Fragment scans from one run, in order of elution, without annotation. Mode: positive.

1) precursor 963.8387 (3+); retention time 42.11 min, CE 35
strong (>30%): 911.736 1042.163 1069.578 1070.581 1071.544 1132.354 1289.066 1289.918 1353.109 1353.866 1976.565 1998.366
medium (5-30%): 809.538 902.999 912.578 1041.528 1253.647 1958.306

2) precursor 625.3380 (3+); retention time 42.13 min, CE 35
strong (>30%): 532.929 581.982 798.757 872.289
medium (5-30%): 572.526 594.070 699.203 763.265 799.599 873.078
weak (<5%): 279.193 764.040

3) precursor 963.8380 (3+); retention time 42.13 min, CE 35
strong (>30%): 809.494 911.393 1041.523 1069.550 1070.592 1171.828 1253.349 1288.547 1289.411 1352.992 1988.701
medium (5-30%): 855.301 902.776 912.326 1042.311 1183.727 1352.385 1353.885

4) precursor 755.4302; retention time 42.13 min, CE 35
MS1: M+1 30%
strong (>30%): 585.408 586.397 624.340 625.395
medium (5-30%): 525.341 526.371 737.456 738.509
weak (<5%): 454.347 607.362

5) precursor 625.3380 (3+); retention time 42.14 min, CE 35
strong (>30%): 532.965 582.022 798.805 799.666 872.351
medium (5-30%): 572.706 594.127 699.229 763.241 764.241 873.297 1861.083
weak (<5%): 279.205 509.404 610.267 779.770 788.779

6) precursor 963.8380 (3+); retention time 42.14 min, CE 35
strong (>30%): 911.986 1042.437 1069.566 1070.571 1071.490 1132.715 1289.020 1289.707 1353.510 1354.346
medium (5-30%): 809.499 855.212 902.857 906.171 911.364 912.588 1952.799 1996.174

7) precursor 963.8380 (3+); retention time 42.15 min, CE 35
strong (>30%): 809.494 854.679 903.121 911.041 911.646 1041.792 1069.611 1070.637 1171.532 1252.906 1288.102 1288.708 1289.342 1352.532 1353.335 1925.194
medium (5-30%): 1041.072 1946.600

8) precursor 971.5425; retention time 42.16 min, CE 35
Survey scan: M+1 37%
strong (>30%): 729.546 846.379 864.405 882.475
medium (5-30%): 536.218 640.515 733.407 751.399 752.440 769.632 847.493 865.500 935.513 953.480
weak (<5%): 554.357 622.455 769.018 954.550

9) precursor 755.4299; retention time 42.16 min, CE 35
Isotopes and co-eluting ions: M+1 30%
strong (>30%): 585.388 624.365 625.448
medium (5-30%): 525.352 586.391 737.443
weak (<5%): 454.258 526.389 607.326 738.419

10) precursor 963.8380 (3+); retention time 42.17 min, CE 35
strong (>30%): 906.191 911.457 912.313 1042.483 1069.553 1070.555 1071.547 1132.344 1289.079 1289.888 1353.047 1353.799
medium (5-30%): 809.554 810.595 855.331 903.861 1171.958 1254.006

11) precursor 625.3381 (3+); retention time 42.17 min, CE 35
strong (>30%): 533.050 581.659 582.278 798.585 799.230 872.290 873.205
medium (5-30%): 572.589 594.148 699.286 763.005 763.677
weak (<5%): 279.185 509.143 610.178 614.039 688.525 800.128

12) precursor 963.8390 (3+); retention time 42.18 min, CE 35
strong (>30%): 809.469 911.287 1041.425 1069.483 1070.517 1171.881 1288.458 1289.279 1352.526 1353.362 1995.197
medium (5-30%): 846.146 854.633 902.622 912.146 1898.944 1968.503 1998.078

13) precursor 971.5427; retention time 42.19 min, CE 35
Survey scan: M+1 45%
strong (>30%): 729.422 846.377 864.444 882.542
medium (5-30%): 536.272 622.337 640.368 733.394 751.447 769.415 847.479 865.488 935.469 953.452
weak (<5%): 554.239 752.374 854.512 954.618

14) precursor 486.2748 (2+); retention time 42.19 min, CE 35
strong (>30%): 432.665 441.705
medium (5-30%): 418.368 427.748 468.267 554.170 668.378 769.410 882.509
weak (<5%): 423.652 442.707 477.312 536.331 729.484 751.427

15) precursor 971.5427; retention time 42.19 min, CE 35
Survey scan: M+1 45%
strong (>30%): 729.451 730.414 847.414 864.418 865.468 882.551 883.469
medium (5-30%): 640.360 733.516 734.468 751.522 752.421 769.355 770.495 846.366 866.466 953.445 954.575

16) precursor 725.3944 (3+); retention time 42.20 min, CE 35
strong (>30%): 650.378 681.605 763.157 936.803 1021.883
medium (5-30%): 811.520 813.373 855.033 855.707 965.373 1951.944 1968.517 1976.073 1978.165 1992.621 1995.984 1996.645 1999.660

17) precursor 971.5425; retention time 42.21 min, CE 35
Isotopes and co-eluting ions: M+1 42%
strong (>30%): 729.501 846.369 864.445 882.443
medium (5-30%): 536.326 640.389 733.451 751.377 769.407 847.495 865.465 935.546 953.435
weak (<5%): 554.308 622.438 752.414 854.551 954.570

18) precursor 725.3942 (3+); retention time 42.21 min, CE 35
strong (>30%): 650.385 681.599 763.216 936.613 937.269 1021.878
medium (5-30%): 643.940 811.511 812.133 813.418 855.349 965.326 1914.405 1947.004 1949.463
weak (<5%): 713.803 814.454 1944.317

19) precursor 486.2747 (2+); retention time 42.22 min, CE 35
strong (>30%): 432.685 441.628
medium (5-30%): 418.177 423.764 427.735 468.275 554.204 668.351 729.422 769.451 882.504
weak (<5%): 356.320 418.829 442.325 536.361 751.473

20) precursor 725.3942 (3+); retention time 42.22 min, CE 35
strong (>30%): 650.385 681.441 763.027 936.576 1021.654 1995.518
medium (5-30%): 713.663 792.691 795.236 811.550 813.527 855.094 965.049 1971.346 1973.082 1980.524 1983.615 1985.826

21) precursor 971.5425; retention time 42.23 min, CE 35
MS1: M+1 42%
strong (>30%): 729.462 730.550 846.519 847.448 864.422 865.493 882.506 883.490
medium (5-30%): 536.285 554.274 640.473 751.270 752.450 769.386 866.502 936.548 953.462 954.521

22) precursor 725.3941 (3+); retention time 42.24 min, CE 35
strong (>30%): 681.691 763.190 936.800 1021.839
medium (5-30%): 643.893 650.370 811.504 813.422 855.290 965.041 965.713 1979.374 1994.300
weak (<5%): 812.237 927.695 1950.158 1962.540 1996.376

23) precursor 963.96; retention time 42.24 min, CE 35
strong (>30%): 708.353 711.611 833.673
medium (5-30%): 709.421 714.450 780.972 809.343 824.705 837.382 847.110 875.466 876.500 890.690 893.501 902.598 911.006 911.669 945.612

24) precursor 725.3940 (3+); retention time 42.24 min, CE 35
strong (>30%): 650.348 681.538 763.072 936.589 1021.694 1997.385
medium (5-30%): 811.484 813.425 854.997 906.592 965.149 1869.568 1930.125 1958.266 1963.610 1974.768 1992.361
weak (<5%): 643.744

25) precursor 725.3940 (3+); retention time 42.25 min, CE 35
strong (>30%): 681.727 763.244 936.874 1021.917
medium (5-30%): 650.392 651.365 813.399 855.289 937.702 965.053 965.861 1022.832 1878.793 1959.927 1973.293 1977.625 1980.937 1989.191

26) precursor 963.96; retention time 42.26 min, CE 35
strong (>30%): 708.378 711.667 833.708
medium (5-30%): 709.424 714.536 829.423 837.441 875.508 876.616 891.051 893.482 911.080
weak (<5%): 702.570 780.800 838.417 847.577 894.545 945.771

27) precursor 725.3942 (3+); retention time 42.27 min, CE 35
strong (>30%): 650.369 681.476 763.056 936.583 1021.666 1989.147
medium (5-30%): 811.534 813.389 855.136 965.078 1920.174 1950.073 1956.122 1959.444 1973.060 1977.057 1985.811 1991.975

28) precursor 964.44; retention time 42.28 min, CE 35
strong (>30%): 708.437 711.464 833.774
medium (5-30%): 709.407 712.138 714.567 715.602 809.494 829.475 834.609 837.396 838.405 875.508 876.468 890.671 893.501 902.795 911.330

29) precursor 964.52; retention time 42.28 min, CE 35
strong (>30%): 708.422 711.447 712.127 833.428 834.127
medium (5-30%): 709.426 714.438 809.520 829.491 837.461 838.459 875.426 876.531 890.877 893.519 902.466 911.185 945.761

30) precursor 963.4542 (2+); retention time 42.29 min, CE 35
strong (>30%): 708.392 711.636 833.694 1033.477 1421.757
medium (5-30%): 709.492 714.489 837.406 875.445 893.444 1034.510 1089.504 1196.637 1200.555 1201.495 1218.623 1219.650 1422.816

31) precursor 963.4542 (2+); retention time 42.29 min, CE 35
strong (>30%): 708.414 711.425 833.496 1033.519 1218.609 1421.721
medium (5-30%): 714.564 829.430 837.520 875.449 890.554 893.539 945.590 1089.526 1196.633 1200.517 1692.756 1918.715

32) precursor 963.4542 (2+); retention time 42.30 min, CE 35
strong (>30%): 708.400 711.670 833.780
medium (5-30%): 709.426 714.443 834.559 837.430 875.470 890.734 945.826 1033.459 1034.491 1200.526 1201.550 1218.670 1219.667 1421.715 1422.734

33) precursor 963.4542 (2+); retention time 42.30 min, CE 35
strong (>30%): 708.423 709.408 711.839 833.912 834.618 1034.471 1219.674
medium (5-30%): 712.538 837.455 838.415 875.468 1033.540 1069.513 1201.625 1218.749 1288.918 1353.082 1422.708

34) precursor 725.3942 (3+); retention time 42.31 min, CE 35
strong (>30%): 650.396 681.690 763.024 763.689 936.884 1021.899
medium (5-30%): 644.192 651.413 811.728 813.476 814.456 855.216 937.670 965.332 1022.719 1993.495 1995.434 1997.864

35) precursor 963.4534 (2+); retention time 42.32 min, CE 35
strong (>30%): 708.436 711.489 712.111 833.497 834.223 1033.490 1218.619 1421.742
medium (5-30%): 709.512 714.453 837.423 875.488 893.453 1034.517 1200.459 1201.542 1219.698 1422.668

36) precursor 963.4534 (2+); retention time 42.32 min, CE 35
strong (>30%): 708.388 709.419 711.889 833.995 834.700 1034.589 1219.613 1422.685
medium (5-30%): 712.643 837.351 838.385 876.458 891.133 946.216 1033.465 1201.591 1218.608 1220.651

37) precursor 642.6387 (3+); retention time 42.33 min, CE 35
strong (>30%): 600.964 630.803 708.383 711.630 833.728 847.146 890.424
medium (5-30%): 487.162 550.193 556.249 610.144 625.030 702.617 837.580 838.413 881.815 891.024 1891.432

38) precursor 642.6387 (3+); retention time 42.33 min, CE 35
strong (>30%): 630.646 708.405 711.489 833.611 846.935 890.406
medium (5-30%): 487.073 536.161 550.205 556.082 600.867 609.891 624.783 824.489 837.287 837.942 881.449 1200.561

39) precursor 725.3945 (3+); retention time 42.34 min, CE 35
strong (>30%): 650.458 681.725 762.990 763.652 855.428 936.615 937.305 1021.669 1022.407 1990.569
medium (5-30%): 965.182 965.874 1892.948 1955.171 1964.164 1968.755 1983.445 1987.049

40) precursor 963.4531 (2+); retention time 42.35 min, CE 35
strong (>30%): 708.438 709.462 711.838 834.082 834.751 1033.546 1034.527 1219.714 1422.749
medium (5-30%): 712.639 714.642 833.438 838.534 1035.616 1201.537 1218.647 1220.691 1423.776

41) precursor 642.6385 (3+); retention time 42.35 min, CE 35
strong (>30%): 600.750 609.849 630.677 708.418 711.437 833.482 837.636 846.990 890.507
medium (5-30%): 487.067 536.253 550.113 556.032 702.582 782.435 824.646 881.422 1200.493

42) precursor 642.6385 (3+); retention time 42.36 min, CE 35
strong (>30%): 630.878 711.420 833.734 847.184 890.673
medium (5-30%): 536.403 545.420 550.210 556.254 600.933 610.038 702.589 708.390 712.052 782.515 837.594 881.777 1925.845

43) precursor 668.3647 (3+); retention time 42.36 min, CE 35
strong (>30%): 587.187 624.925 880.248 936.840
medium (5-30%): 707.199 806.755 1964.289 1989.099
weak (<5%): 577.810 770.994 881.177 937.755 1840.366 1878.410 1962.725 1968.351 1980.094 1981.642

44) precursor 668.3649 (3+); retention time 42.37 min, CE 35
strong (>30%): 624.795 880.141 936.704
medium (5-30%): 538.005 587.154 707.246 806.565 1979.677 1987.852 1993.935 1994.883
weak (<5%): 770.991 844.031 1937.269 1942.737 1961.891 1981.172 1993.183

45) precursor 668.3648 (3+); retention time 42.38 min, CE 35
strong (>30%): 624.944 880.280 936.828
medium (5-30%): 587.146 806.747 1909.691 1919.318 1968.148 1993.221
weak (<5%): 538.303 577.887 771.027 937.747 1889.244 1940.151 1964.798 1978.557 1998.621

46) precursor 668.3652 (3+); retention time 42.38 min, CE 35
strong (>30%): 587.071 624.820 880.104 936.590
medium (5-30%): 771.157 806.602 937.221 1984.417
weak (<5%): 538.016 577.704 615.444 625.760 656.586 706.983 853.024 1938.750 1982.112 1991.396

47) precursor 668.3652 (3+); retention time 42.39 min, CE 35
strong (>30%): 625.019 880.078 880.720 936.839
medium (5-30%): 586.999 587.612 771.272 806.720 937.620 1971.613 1972.320 1979.265 1981.261 1982.368
weak (<5%): 1924.999 1967.288 1974.983 1991.356

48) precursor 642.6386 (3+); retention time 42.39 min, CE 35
strong (>30%): 630.849 708.345 711.431 833.684 838.082 847.170 890.679
medium (5-30%): 487.028 536.453 550.239 556.180 600.949 609.976 712.031 824.698 837.296 881.700 1200.616

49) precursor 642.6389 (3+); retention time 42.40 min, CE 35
strong (>30%): 609.884 630.783 708.405 711.417 833.531 837.549 847.004 890.445
medium (5-30%): 487.066 545.365 550.095 556.044 600.883 824.535 881.637 1200.489 1904.638 1921.285

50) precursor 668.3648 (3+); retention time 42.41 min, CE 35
strong (>30%): 624.895 880.277 936.851
medium (5-30%): 587.168 806.709 1916.134 1989.339 1998.256 1999.589
weak (<5%): 577.723 787.449 1850.323 1896.095 1940.240 1947.821 1977.565 1991.277

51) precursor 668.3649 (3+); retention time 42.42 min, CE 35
strong (>30%): 624.802 880.094 936.683
medium (5-30%): 537.995 587.069 707.003 771.044 806.564 1973.160 1977.463
weak (<5%): 577.692 787.542 843.983 1939.521 1989.927 1995.386

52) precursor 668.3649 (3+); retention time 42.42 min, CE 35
strong (>30%): 625.027 880.301 936.872
medium (5-30%): 587.311 771.231 806.517 807.298 881.077 937.660 1964.552
weak (<5%): 538.289 1989.474

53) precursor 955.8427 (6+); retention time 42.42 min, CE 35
strong (>30%): 1101.710 1118.951 1992.954
medium (5-30%): 895.383 915.308 918.276 1016.166 1094.592 1098.180 1102.843 1143.742 1168.423 1217.502 1953.135 1964.576 1973.294
weak (<5%): 1961.948 1995.968

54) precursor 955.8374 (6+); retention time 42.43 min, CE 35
strong (>30%): 1101.802 1119.030
medium (5-30%): 895.403 918.382 1016.014 1098.249 1143.868 1217.649 1978.955 1994.092 1995.269 1997.048
weak (<5%): 630.299 896.045 915.478 974.283 1092.961 1168.869

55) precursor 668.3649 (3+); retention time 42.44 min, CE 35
strong (>30%): 587.244 625.029 880.014 880.723 936.870
medium (5-30%): 771.169 806.786 937.684 1974.900
weak (<5%): 1980.770 1991.111 1992.690 1993.645 1996.617 1999.525

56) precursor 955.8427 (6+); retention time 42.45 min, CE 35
strong (>30%): 1101.882 1118.946
medium (5-30%): 895.428 915.309 1098.227 1143.811 1168.470 1217.621 1958.788 1978.018 1984.694 1996.144
weak (<5%): 580.780 630.529 918.397 1016.436 1095.022 1871.398

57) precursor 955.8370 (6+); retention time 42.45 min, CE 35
strong (>30%): 1101.646 1118.868
medium (5-30%): 895.243 915.271 918.271 1016.112 1097.972 1143.838 1168.384 1217.465 1957.945 1959.349 1964.183 1991.944 1993.269 1999.877
weak (<5%): 934.651 1094.665

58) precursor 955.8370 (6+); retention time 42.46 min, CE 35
strong (>30%): 1101.720 1118.958
medium (5-30%): 895.403 915.101 918.143 1016.093 1098.182 1143.727 1168.363 1217.517 1988.254
weak (<5%): 1102.775 1193.562 1929.696 1990.369 1995.893

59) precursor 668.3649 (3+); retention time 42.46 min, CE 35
strong (>30%): 625.168 880.448 936.973
medium (5-30%): 587.452 806.892 881.245 937.760 1940.146
weak (<5%): 807.773 1923.456 1951.900

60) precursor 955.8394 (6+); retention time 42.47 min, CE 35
strong (>30%): 1101.661 1118.959
medium (5-30%): 630.528 895.422 1016.033 1098.183 1143.707 1168.331 1217.500 1992.071
weak (<5%): 915.285 918.414 974.138 1102.925 1118.239 1969.761 1975.614 1976.577

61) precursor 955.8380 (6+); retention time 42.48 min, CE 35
strong (>30%): 1101.859 1119.089
medium (5-30%): 895.478 915.497 918.359 1098.352 1102.879 1143.818 1168.532 1217.565 1950.196 1981.553 1983.859
weak (<5%): 974.524 1016.199 1094.462 1930.225 1997.896

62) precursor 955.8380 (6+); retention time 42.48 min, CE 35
strong (>30%): 1904.706 1927.388 1967.336 1992.051
medium (5-30%): 1118.989 1879.441 1887.123 1893.088 1919.609 1931.973 1947.127 1954.371 1955.217 1964.499 1972.604 1979.350 1987.165 1997.367

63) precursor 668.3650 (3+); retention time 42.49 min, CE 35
strong (>30%): 625.177 880.377 936.997
medium (5-30%): 587.407 807.079 881.168 937.768 1960.480 1996.780
weak (<5%): 806.406 1987.365

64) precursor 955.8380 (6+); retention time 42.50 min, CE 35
strong (>30%): 1101.973 1119.123
medium (5-30%): 895.570 1098.309 1118.393 1144.039 1168.612 1218.032 1963.934 1970.446 1981.221
weak (<5%): 915.388 934.830 1016.470 1032.772 1217.353 1926.338 1994.672

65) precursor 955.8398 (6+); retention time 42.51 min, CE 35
strong (>30%): 1101.574 1118.875
medium (5-30%): 895.319 918.094 1012.543 1015.993 1098.076 1143.752 1168.456 1217.366 1919.039 1962.440 1963.883 1968.439 1971.866 1981.766 1985.714 1997.099

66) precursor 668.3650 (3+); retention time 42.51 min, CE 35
strong (>30%): 625.143 880.368 937.059
medium (5-30%): 587.393 771.268 806.490 807.202 881.188 937.827
weak (<5%): 538.455 1996.388

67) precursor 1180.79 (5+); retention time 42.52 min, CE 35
strong (>30%): 1900.335 1925.974 1960.764 1969.971 1972.923 1974.218 1975.761 1983.292 1983.959 1988.031 1990.282 1991.678 1997.503 1999.623
medium (5-30%): 1913.545 1941.473 1948.437 1968.029

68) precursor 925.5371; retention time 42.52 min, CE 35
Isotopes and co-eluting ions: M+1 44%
strong (>30%): 641.420
medium (5-30%): 431.346 596.358 740.547 907.515
weak (<5%): 312.221 330.305 578.338 579.355 623.408

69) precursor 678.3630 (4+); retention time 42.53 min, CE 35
strong (>30%): 800.028
medium (5-30%): 617.366 794.068 832.306 1994.774 1995.655
weak (<5%): 314.252 658.032 800.732 1946.156

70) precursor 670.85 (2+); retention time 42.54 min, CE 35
strong (>30%): 634.447 878.529
medium (5-30%): 300.159 435.297 463.181 521.428 570.930 707.426 879.513 1041.588
weak (<5%): 439.969 1042.652 1140.683

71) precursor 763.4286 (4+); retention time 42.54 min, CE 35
strong (>30%): 730.760 936.375
medium (5-30%): 665.663 702.481 750.999 820.874 850.904 887.374 896.513 974.063 1959.711 1961.126 1962.393 1979.480 1985.613 1994.373
weak (<5%): 851.542 1995.801

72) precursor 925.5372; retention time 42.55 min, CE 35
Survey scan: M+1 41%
strong (>30%): 641.420
medium (5-30%): 431.416 596.373 623.478 907.540
weak (<5%): 312.256 330.252 578.392 579.438 740.519

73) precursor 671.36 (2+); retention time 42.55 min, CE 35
strong (>30%): 634.465 878.523 879.515
medium (5-30%): 300.072 418.278 435.252 439.905 463.168 521.297 521.925 570.817 635.450 707.379 708.412 1041.572 1042.580
weak (<5%): 255.134 781.494

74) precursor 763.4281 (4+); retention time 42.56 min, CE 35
strong (>30%): 702.534 730.849 936.500
medium (5-30%): 665.810 731.935 750.954 863.765 887.417 974.196 1962.846
weak (<5%): 801.467 821.037 1913.451 1997.342

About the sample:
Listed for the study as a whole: food metagenome, blank sample
MS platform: LTQ-FT (Thermo Fisher Scientific)
Sample: organism: food metagenome; food: Yogurt
Study: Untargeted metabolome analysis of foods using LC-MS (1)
